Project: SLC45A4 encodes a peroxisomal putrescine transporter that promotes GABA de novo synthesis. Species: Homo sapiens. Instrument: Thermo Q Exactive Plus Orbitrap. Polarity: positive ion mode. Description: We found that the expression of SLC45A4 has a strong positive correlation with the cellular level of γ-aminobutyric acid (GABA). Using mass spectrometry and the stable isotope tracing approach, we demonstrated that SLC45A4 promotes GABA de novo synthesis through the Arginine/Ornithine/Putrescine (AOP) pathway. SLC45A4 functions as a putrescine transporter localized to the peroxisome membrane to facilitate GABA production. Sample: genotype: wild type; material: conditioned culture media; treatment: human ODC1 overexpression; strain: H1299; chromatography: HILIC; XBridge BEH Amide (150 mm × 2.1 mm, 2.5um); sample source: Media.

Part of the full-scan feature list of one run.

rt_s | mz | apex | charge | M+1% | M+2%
108 | 338.108 | 4.6e4 | - | - | -
109 | 249.050 | 2.2e5 | - | - | -
109 | 292.056 | 4.7e4 | - | - | -
109 | 163.983 | 4.5e4 | - | - | -
110 | 143.057 | 4.7e4 | - | - | -
111 | 182.978 | 2.0e5 | - | - | -
111 | 261.110 | 1.8e5 | - | - | -
111 | 264.061 | 1.3e5 | - | - | -
111 | 269.016 | 1.2e5 | - | - | -
111 | 230.989 | 9.5e4 | - | - | -
112 | 239.089 | 6.9e4 | - | - | -
112 | 254.005 | 1.4e5 | - | - | -
112 | 247.034 | 1.4e5 | - | - | -
113 | 233.005 | 4.7e4 | - | - | -
113 | 242.100 | 5.8e4 | - | - | -
114 | 232.023 | 9.2e4 | - | - | -
114 | 337.105 | 2.1e5 | - | - | -
114 | 284.186 | 8.6e4 | - | - | -
114 | 228.196 | 6.4e4 | - | - | -
114 | 295.158 | 6.2e4 | - | - | -
114 | 225.196 | 4.6e4 | - | - | -
114 | 287.100 | 1.6e5 | - | - | -
114 | 332.331 | 1.5e5 | 1 | 28 | -
114 | 344.158 | 1.5e5 | - | - | -
114 | 237.144 | 1.0e5 | - | - | -
114 | 369.224 | 1.0e5 | - | - | -
114 | 310.222 | 9.6e4 | - | - | -
114 | 278.132 | 8.8e4 | - | - | -
114 | 161.046 | 7.0e4 | - | - | -
114 | 238.165 | 6.3e4 | - | - | -
114 | 399.178 | 6.0e4 | - | - | -
114 | 247.154 | 5.5e4 | - | - | -
115 | 368.425 | 1.4e5 | - | - | -
115 | 402.117 | 1.4e5 | - | - | -
115 | 326.254 | 1.3e5 | - | - | -
115 | 610.930 | 1.1e5 | - | - | -
115 | 438.379 | 1.1e5 | - | - | -
115 | 256.014 | 1.1e5 | - | - | -
115 | 166.098 | 1.1e5 | - | - | -
115 | 553.895 | 1.0e5 | - | - | -
115 | 591.888 | 9.4e4 | - | - | -
115 | 203.092 | 9.0e4 | - | - | -
115 | 810.163 | 8.8e4 | - | - | -
115 | 476.865 | 8.6e4 | - | - | -
115 | 655.949 | 6.6e4 | - | - | -
115 | 388.212 | 6.1e4 | - | - | -
115 | 237.169 | 6.1e4 | - | - | -
115 | 452.395 | 6.0e4 | - | - | -
115 | 191.128 | 5.9e4 | - | - | -
115 | 526.432 | 5.8e4 | - | - | -
115 | 266.079 | 5.6e4 | - | - | -
115 | 153.139 | 5.6e4 | - | - | -
115 | 278.212 | 5.5e4 | - | - | -
115 | 217.084 | 4.7e4 | - | - | -
115 | 183.077 | 4.6e4 | - | - | -
115 | 556.887 | 2.4e5 | - | - | -
115 | 533.888 | 2.3e5 | - | - | -
115 | 617.887 | 2.3e5 | - | - | -
115 | 384.208 | 2.2e5 | - | - | -
115 | 591.938 | 2.2e5 | - | - | -
115 | 586.964 | 2.2e5 | - | - | -
115 | 596.916 | 2.1e5 | - | - | -
115 | 259.154 | 2.1e5 | - | - | -
115 | 583.896 | 1.9e5 | - | - | -
115 | 214.988 | 1.5e5 | - | - | -
115 | 656.949 | 1.5e5 | - | - | -
115 | 619.933 | 1.5e5 | - | - | -
115 | 616.918 | 1.4e5 | - | - | -
115 | 325.197 | 1.3e5 | - | - | -
115 | 523.864 | 1.1e5 | - | - | -
115 | 304.903 | 1.0e5 | - | - | -
115 | 668.823 | 1.0e5 | - | - | -
115 | 793.136 | 9.7e4 | - | - | -
115 | 293.196 | 8.7e4 | - | - | -
115 | 350.327 | 7.8e4 | - | - | -
115 | 345.931 | 7.6e4 | - | - | -
115 | 101.060 | 7.5e4 | - | - | -
115 | 488.395 | 7.4e4 | - | - | -
115 | 751.125 | 7.2e4 | - | - | -
115 | 400.254 | 7.1e4 | - | - | -
115 | 268.212 | 6.8e4 | - | - | -
115 | 168.138 | 6.8e4 | - | - | -
115 | 252.181 | 6.7e4 | - | - | -
115 | 493.874 | 6.2e4 | - | - | -
115 | 284.295 | 6.2e4 | - | - | -
115 | 995.330 | 5.6e4 | - | - | -
115 | 510.900 | 5.3e4 | - | - | -
115 | 205.994 | 5.3e4 | - | - | -
115 | 207.124 | 4.5e4 | - | - | -
115 | 385.091 | 2.6e5 | 1 | 23 | -
115 | 564.890 | 1.9e5 | - | - | -
115 | 304.300 | 1.3e5 | - | - | -
115 | 294.207 | 1.1e5 | - | - | -
115 | 529.922 | 8.5e4 | - | - | -
115 | 301.213 | 8.3e4 | - | - | -
115 | 631.965 | 7.2e4 | - | - | -
115 | 413.250 | 7.0e4 | - | - | -
115 | 408.369 | 6.2e4 | - | - | -
115 | 291.253 | 6.2e4 | - | - | -
115 | 192.139 | 6.2e4 | - | - | -
